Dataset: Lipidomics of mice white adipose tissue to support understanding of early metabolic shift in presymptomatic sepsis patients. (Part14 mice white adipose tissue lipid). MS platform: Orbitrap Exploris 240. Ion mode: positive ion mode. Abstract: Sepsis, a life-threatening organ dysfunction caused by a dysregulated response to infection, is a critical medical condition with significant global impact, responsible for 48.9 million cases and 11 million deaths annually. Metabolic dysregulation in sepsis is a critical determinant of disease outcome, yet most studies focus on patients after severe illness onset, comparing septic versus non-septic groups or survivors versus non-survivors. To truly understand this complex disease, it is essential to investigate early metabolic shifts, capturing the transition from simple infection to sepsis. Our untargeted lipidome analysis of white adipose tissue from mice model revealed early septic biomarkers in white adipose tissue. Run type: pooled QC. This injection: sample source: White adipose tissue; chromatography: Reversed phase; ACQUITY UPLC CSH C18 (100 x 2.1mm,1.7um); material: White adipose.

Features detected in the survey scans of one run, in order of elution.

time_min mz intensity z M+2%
14.02 703.214 1.4e6 - -
14.02 1247.286 1.3e6 1 -
14.02 1346.240 1.2e6 - -
14.02 1141.737 1.0e6 - -
14.03 1207.298 6.0e6 - -
14.03 1102.317 4.3e6 1 89
14.03 1206.302 4.1e6 - -
14.03 1371.364 2.9e6 - -
14.03 1373.359 2.6e6 - -
14.03 1159.184 2.2e6 1 -
14.03 666.687 2.1e6 1 -
14.03 593.598 1.8e6 1 -
14.03 1212.279 1.4e6 - -
14.03 1447.160 1.1e6 1 76
14.03 723.531 9.4e5 - -
14.03 1403.238 6.9e5 - -
14.04 1370.363 1.7e6 - -
14.04 654.567 9.1e5 - -
14.04 1185.155 9.0e5 - -
14.04 638.656 7.6e5 - -
14.05 966.226 4.7e6 1 95
14.05 1228.299 2.8e6 - -
14.05 652.588 1.5e6 - -
14.05 1251.298 6.9e5 - -
14.06 1478.244 3.5e6 - -
14.06 1480.243 2.4e6 1 42
14.06 1476.243 2.2e6 - -
14.06 1026.282 1.5e6 - -
14.06 1132.275 1.2e6 1 -
14.06 1345.241 1.1e6 - -
14.06 641.511 1.1e6 - -
14.06 652.624 7.4e5 - -
14.07 636.556 2.1e6 1 -
14.07 722.528 1.6e6 - -
14.07 1027.284 1.6e6 1 70
14.07 1002.287 1.1e6 - -
14.07 1155.183 9.9e5 - -
14.07 667.642 9.7e5 - -
14.07 1449.372 6.7e5 - -
14.07 630.194 6.3e5 - -
14.08 1296.352 1.7e6 - -
14.08 1462.211 8.4e5 1 71
14.08 1428.239 6.5e5 - -
14.10 1159.290 6.3e6 1 73
14.10 753.543 5.6e6 1 18
14.10 760.644 3.8e6 1 -
14.10 774.661 3.7e6 1 -
14.10 1250.226 2.9e6 - -
14.10 1117.361 2.3e6 - -
14.10 1298.351 2.0e6 1 62
14.10 1099.216 1.6e6 1 109
14.10 1137.173 1.3e6 1 -
14.10 684.204 7.6e5 - -
14.10 1473.342 7.5e5 - -
14.10 1475.337 6.8e5 - -
14.11 1144.273 8.5e6 1 96
14.11 1191.313 7.5e6 1 75
14.11 1190.309 6.2e6 - -
14.11 1158.289 5.4e6 - -
14.11 1251.225 4.0e6 1 75
14.11 983.252 3.7e6 1 55
14.11 982.253 3.7e6 - -
14.11 1143.267 2.4e6 - -
14.11 1355.253 2.3e6 - -
14.11 1010.254 2.1e6 1 66
14.11 1139.251 2.0e6 - -
14.11 1053.374 1.7e6 - -
14.11 1140.207 1.6e6 - -
14.11 1142.262 1.4e6 - -
14.11 1117.084 1.3e6 - -
14.11 1306.294 1.1e6 1 -
14.11 1011.167 8.2e5 - -
14.11 1213.275 7.8e5 - -
14.11 1433.328 6.5e5 - -
14.12 686.606 7.6e6 1 13
14.12 1262.357 4.4e6 1 -
14.12 1052.373 1.6e6 - -
14.12 737.713 1.5e6 - -
14.12 1156.184 1.2e6 - -
14.12 1055.371 1.0e6 - -
14.12 1038.353 9.5e5 - -
14.12 1158.186 8.4e5 - -
14.12 1143.194 7.8e5 - -
14.12 1422.272 6.2e5 - -
14.13 1024.342 2.0e6 1 85
14.13 1101.302 1.9e6 1 -
14.13 638.608 1.7e6 1 -
14.13 1371.275 1.5e6 - -
14.13 892.210 8.5e5 - -
14.13 1349.155 8.4e5 - -
14.13 1375.361 7.3e5 - -
14.14 680.583 7.4e6 1 -
14.14 1219.257 6.6e6 1 -
14.14 1182.416 2.9e6 1 105
14.14 1233.375 2.9e6 1 69
14.14 620.599 1.8e6 - -
14.14 1100.303 1.5e6 - -
14.14 629.195 1.0e6 - -
14.14 660.591 9.4e5 - -
14.14 662.571 8.3e5 - -
14.14 1070.136 8.2e5 - -
14.14 918.695 7.1e5 - -
14.15 1218.257 5.4e6 - -
14.15 1202.226 4.2e6 1 -
14.15 770.258 2.5e6 1 68
14.15 1356.250 2.4e6 1 -
14.15 685.539 2.2e6 - -
14.15 1327.316 2.0e6 - -
14.15 1354.252 1.9e6 - -
14.15 1118.345 1.6e6 - -
14.15 708.512 1.6e6 - -
14.15 1268.344 1.4e6 - -
14.15 758.631 1.4e6 - -
14.15 750.559 7.7e5 - -
14.16 888.303 3.9e6 - -
14.16 889.304 3.6e6 1 45
14.16 680.481 2.7e6 - -
14.16 1310.303 1.8e6 1 -
14.16 1252.333 1.3e6 - -
14.17 1281.370 7.5e6 1 68
14.17 1280.366 5.5e6 - -
14.17 706.598 4.0e6 1 -
14.17 1444.377 1.9e6 1 -
14.17 685.436 8.6e5 - -
14.18 1259.327 4.7e6 - -
14.18 758.258 2.7e6 1 -
14.18 1265.332 1.9e6 - -
14.18 324.335 1.5e6 - -
14.19 359.028 5.2e6 - -
14.19 355.070 5.0e6 - -
14.19 203.086 5.0e6 - -
14.19 1321.380 4.3e6 - -
14.19 1296.623 4.3e6 1 -
14.19 1335.393 4.1e6 - -
14.19 285.010 3.7e6 - -
14.19 1294.623 3.3e6 - -
14.19 360.029 2.4e6 - -
14.19 429.089 2.3e6 - -
14.19 324.346 2.0e6 - -
14.19 324.097 2.0e6 2 -
14.19 227.451 1.7e6 - -
14.19 323.835 1.6e6 - -
14.20 1261.328 7.9e6 - -
14.20 299.062 5.3e6 - -
14.20 1296.102 4.6e6 - -
14.20 1263.325 3.0e6 - -
14.20 268.979 2.9e6 - -
14.20 1279.342 2.8e6 - -
14.20 323.847 2.0e6 - -
14.20 837.681 2.0e6 - -
14.20 323.597 1.8e6 - -
14.20 1364.445 1.7e6 - -
14.20 225.043 1.7e6 - -
14.20 818.664 1.7e6 1 -
14.20 324.085 1.7e6 2 -
14.20 1353.537 1.6e6 - -
14.20 1191.260 1.6e6 - -
14.22 1260.325 5.7e6 - -
14.22 1448.379 1.5e6 - -
14.23 1356.317 4.0e6 1 -
14.23 638.572 2.7e6 - -
14.24 694.598 7.3e6 1 -
14.24 699.554 3.0e6 1 -
14.24 750.661 2.0e6 - -
14.24 1413.377 1.6e6 1 -
14.24 982.258 1.1e6 1 -
14.25 1216.065 7.5e6 1 27
14.25 579.535 6.8e6 1 -
14.25 1161.345 5.6e6 1 65
14.25 1160.345 4.2e6 - -
14.25 635.501 4.1e6 1 -
14.25 844.679 3.8e6 1 -
14.25 1146.333 2.3e6 - -
14.25 1000.292 1.3e6 - -
14.25 1043.336 1.1e6 - -
14.25 341.305 1.1e6 - -
14.25 1401.246 7.7e5 - -
14.26 1148.324 3.2e6 - -
14.26 1273.258 2.0e6 - -
14.26 1308.299 1.9e6 1 -
14.26 758.630 1.8e6 - -
14.26 828.694 1.7e6 - -
14.26 998.296 1.4e6 - -
14.26 1355.336 1.0e6 - -
14.26 1102.311 8.9e5 - -
14.26 1313.299 8.2e5 - -
14.26 681.493 7.4e5 - -
14.27 746.629 3.2e6 1 -
14.27 894.695 2.5e6 1 -
14.27 1445.380 2.0e6 - -
14.27 1333.224 1.8e6 1 -
14.27 1084.306 1.4e6 1 98
14.27 1098.322 1.2e6 - -
14.27 1372.269 1.1e6 - -
14.28 778.590 6.9e6 1 19
14.28 1113.341 6.0e6 - -
14.28 1112.340 5.2e6 - -
14.28 640.587 3.8e6 1 -
14.28 1158.290 1.2e6 - -
14.28 722.528 1.1e6 1 -
14.28 1330.322 1.0e6 - -
14.29 1115.194 6.2e6 3 -
14.29 355.070 4.5e6 - -
14.29 299.062 4.0e6 1 -
14.29 1141.368 2.7e6 - -
14.29 1099.328 2.6e6 1 70
14.29 285.010 2.5e6 - -
14.29 1341.335 1.6e6 - -
14.29 279.093 1.2e6 - -
14.29 279.342 1.0e6 - -
14.29 415.037 1.0e6 - -
14.29 238.099 1.0e6 - -
14.29 357.067 7.1e5 - -
14.30 1156.393 8.4e6 1 81
14.30 1116.514 6.9e6 - -
14.30 1115.483 6.6e6 - -
14.30 666.603 4.4e6 1 -
14.30 1037.270 4.3e6 1 102
14.30 359.028 3.9e6 1 -
14.30 1155.383 3.6e6 - -
14.30 645.543 2.7e6 1 -
14.30 268.978 2.5e6 - -
14.30 1177.304 2.5e6 - -
14.30 1115.561 2.0e6 1 -
14.30 445.120 1.6e6 - -
14.30 1447.258 1.5e6 - -
14.30 429.089 1.3e6 - -
14.30 278.593 1.2e6 - -
14.30 278.843 1.1e6 - -
14.30 225.043 1.1e6 - -
14.30 281.051 1.0e6 - -
14.30 1140.369 9.6e5 - -
14.30 278.834 9.5e5 - -
14.30 278.584 9.4e5 - -
14.30 706.505 8.5e5 - -
14.30 1143.264 7.1e5 - -
14.31 950.285 3.1e6 1 82
14.31 671.558 1.7e6 1 -
14.31 1159.290 1.3e6 - -
14.32 1187.358 7.1e6 - -
14.32 1186.358 5.8e6 - -
14.32 1010.324 3.4e6 1 83
14.32 1336.384 1.2e6 1 -
14.33 1280.306 4.8e6 1 -
14.33 1122.241 4.1e6 1 -
14.33 666.640 3.6e6 1 -
14.33 1144.272 1.9e6 1 109
14.33 688.622 1.7e6 1 -
14.33 1339.380 1.4e6 - -
14.34 1224.342 1.5e6 - -
14.34 1160.281 1.4e6 1 -
14.34 1371.271 1.3e6 - -
14.36 648.629 8.7e6 1 12
14.36 1478.242 5.0e6 1 -
14.36 670.611 5.0e6 1 11
14.36 630.619 2.6e6 1 -
14.36 870.695 2.4e6 1 -
14.36 721.719 1.9e6 1 -
14.36 1374.363 8.8e5 - -
14.36 686.586 7.4e5 - -
14.37 772.274 3.4e6 1 57
14.37 1101.306 1.3e6 1 61
14.37 1448.382 6.9e5 1 -
14.37 1232.385 6.5e5 1 -
14.38 678.640 2.8e6 1 20
14.38 700.622 2.2e6 1 -
14.38 660.629 1.3e6 1 -
14.38 1281.374 1.1e6 1 65
14.39 892.244 8.7e6 1 77
14.39 1476.243 3.2e6 1 -
14.39 622.614 3.2e6 1 -
14.39 1480.242 3.0e6 1 36
14.39 812.697 1.9e6 1 -
14.39 644.596 1.8e6 1 -
14.39 1369.271 1.6e6 - -
14.39 966.318 1.5e6 1 81
14.39 834.679 1.2e6 1 -
14.39 720.614 1.1e6 1 -
14.39 692.619 1.1e6 - -
14.39 604.603 9.5e5 - -
14.39 695.703 8.0e5 - -
14.39 1280.375 7.4e5 - -
14.39 948.306 7.2e5 1 -
14.39 1376.317 6.5e5 1 -
14.39 942.350 6.2e5 - -
14.40 1420.275 4.9e6 - -
14.40 1177.211 2.3e6 1 67
14.40 1233.275 2.2e6 1 -
14.40 1232.273 1.8e6 - -
14.40 1306.399 1.7e6 1 -
14.40 817.715 1.5e6 1 -
14.40 652.623 1.4e6 1 -
14.40 990.408 1.4e6 - -
14.40 992.408 9.7e5 - -
14.40 674.605 9.6e5 - -
14.40 671.559 8.7e5 - -
14.40 1423.275 8.2e5 - -
14.40 1285.275 7.8e5 - -
14.40 1274.256 7.5e5 - -
14.40 629.196 7.3e5 - -
14.40 962.375 6.7e5 - -
14.40 634.614 6.3e5 - -
14.41 1272.258 4.6e6 - -
14.41 1388.289 2.3e6 - -
14.41 1256.437 1.6e6 1 -
14.41 1250.329 1.2e6 1 -
14.42 906.260 6.6e6 1 77
14.42 1262.355 5.7e6 1 -
14.43 285.010 2.0e6 - -
14.43 1421.391 1.4e6 - -
14.43 281.051 7.3e5 - -
14.44 1389.309 7.9e6 - -
14.44 1368.165 6.6e6 - -
14.44 1368.606 6.0e6 - -
14.44 1355.358 4.0e6 - -
14.44 355.070 3.3e6 1 22
14.44 1369.102 3.2e6 1 -
14.44 1369.667 3.1e6 1 -
14.44 359.029 3.0e6 1 33
14.44 1333.346 3.0e6 1 -
14.44 299.062 2.9e6 1 -
14.44 1395.399 2.6e6 - -
14.44 1353.356 2.3e6 1 -
14.44 1409.409 2.1e6 - -
14.44 268.979 2.0e6 - -
14.44 429.089 1.9e6 - -
14.44 342.470 1.5e6 - -
14.44 342.103 1.4e6 - -
14.44 342.353 1.3e6 - -
14.44 342.720 1.3e6 - -
14.44 1113.341 1.1e6 - -
14.44 342.852 1.1e6 - -
14.44 342.339 9.8e5 - -
14.44 342.589 9.4e5 - -
14.44 1382.393 8.8e5 - -
14.44 1438.458 7.9e5 1 -
14.44 1423.394 7.2e5 - -
14.44 342.090 7.2e5 - -
14.44 744.261 6.6e5 - -
14.44 227.449 6.2e5 - -
14.45 1369.603 8.6e6 1 77
14.45 203.086 2.9e6 - -
14.45 1369.727 1.6e6 - -
14.45 1128.388 1.5e6 1 -
14.45 445.120 1.4e6 1 -
14.45 342.603 1.3e6 2 -
14.45 1126.391 1.0e6 1 -
14.45 308.026 8.9e5 - -
14.45 792.606 8.8e5 - -
14.45 343.089 8.5e5 - -
14.45 1112.343 8.4e5 - -
14.45 1344.269 6.2e5 - -
14.46 951.287 1.7e6 1 40
14.46 1383.394 1.4e6 1 55
14.46 851.252 1.1e6 - -
14.46 1418.372 7.3e5 1 -
14.46 342.839 7.2e5 - -
14.46 1461.215 6.5e5 - -
14.47 1387.288 4.9e6 - -
14.47 950.286 1.6e6 - -
14.49 1475.338 2.8e6 - -
14.49 1100.212 2.4e6 1 102
14.49 628.195 1.5e6 - -
14.49 1043.335 7.1e5 - -
14.49 829.716 6.9e5 - -
14.50 1417.278 6.8e6 - -
14.50 1472.339 2.2e6 - -
14.50 1192.264 1.4e6 1 54
14.50 1150.323 8.5e5 1 -
14.50 554.176 7.4e5 - -
14.51 1040.245 5.1e6 1 88
14.51 1299.365 3.2e6 1 30
14.51 1296.286 1.2e6 - -
14.51 1431.345 1.1e6 1 -
14.51 1190.265 1.1e6 - -
14.51 1312.302 8.4e5 - -
14.51 1350.431 7.9e5 1 -
14.51 966.227 7.2e5 - -
14.53 1234.362 3.1e6 1 -
14.53 592.676 2.8e6 1 -
14.53 1328.321 2.2e6 - -
14.53 1101.302 8.6e5 1 41
14.53 967.226 7.5e5 - -
14.54 962.322 2.4e6 1 88
14.54 1262.391 2.4e6 - -
14.54 1294.286 1.2e6 1 -
14.54 656.583 7.0e5 - -
14.55 1361.308 2.1e6 1 23
14.55 1369.285 1.4e6 - -
14.55 1251.230 1.0e6 1 -
14.55 1371.281 1.0e6 - -
14.55 650.646 8.4e5 - -
14.55 1100.305 7.4e5 - -
14.56 1357.316 6.3e6 1 81
14.56 845.279 1.6e6 1 -
14.56 844.277 1.5e6 - -
14.56 1368.283 9.6e5 - -
14.56 967.318 9.5e5 1 -
14.57 203.086 3.8e6 - -
14.57 1215.387 2.7e6 - -
